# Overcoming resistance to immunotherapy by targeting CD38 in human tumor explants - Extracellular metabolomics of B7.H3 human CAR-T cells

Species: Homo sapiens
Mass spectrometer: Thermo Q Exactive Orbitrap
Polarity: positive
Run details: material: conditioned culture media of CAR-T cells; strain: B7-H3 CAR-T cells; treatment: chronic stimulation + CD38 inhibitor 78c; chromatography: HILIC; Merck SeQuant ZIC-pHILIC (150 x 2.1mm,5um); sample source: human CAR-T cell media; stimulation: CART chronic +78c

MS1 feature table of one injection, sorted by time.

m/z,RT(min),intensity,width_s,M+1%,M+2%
190.108,4.09,2.3e6,47,-,-
381.155,4.09,1.0e6,36,-,-
226.119,4.09,4.2e5,29,-,-
180.151,4.09,3.4e5,28,-,-
400.244,4.09,3.2e5,35,-,-
245.113,4.11,1.2e6,31,-,-
140.107,4.11,6.8e5,17,-,-
229.082,4.11,6.0e5,12,-,-
140.071,4.11,5.4e5,31,-,-
254.064,4.11,4.6e5,12,-,-
355.051,4.11,3.2e5,14,-,-
227.103,4.13,1.2e6,43,-,-
179.093,4.13,1.2e6,16,-,-
158.081,4.13,1.1e6,31,-,-
273.059,4.13,8.8e5,15,-,-
149.082,4.13,7.0e5,8,-,-
198.057,4.13,6.8e5,15,-,-
123.067,4.13,6.1e5,16,-,-
319.114,4.13,4.7e5,18,-,-
172.002,4.13,4.6e5,15,-,-
151.087,4.13,4.5e5,40,-,-
208.119,4.13,4.2e5,8,-,-
430.157,4.13,3.9e5,9,-,-
180.022,4.13,3.6e5,30,-,-
141.077,4.13,3.5e5,20,-,-
192.087,4.13,3.2e5,36,-,-
194.081,4.15,9.0e5,25,-,-
180.076,4.15,4.4e5,12,-,-
280.062,4.15,4.3e5,31,-,-
138.049,4.15,3.9e5,15,-,-
224.093,4.15,3.4e5,32,-,-
182.081,4.15,3.3e5,31,-,-
481.212,4.17,2.0e6,42,-,-
206.083,4.17,8.1e5,25,-,-
180.080,4.19,9.9e5,25,-,-
291.116,4.19,6.6e5,28,-,-
152.093,4.19,5.9e5,18,-,-
490.176,4.21,8.7e5,50,-,-
180.094,4.21,6.1e5,24,-,-
147.088,4.23,6.5e5,15,-,-
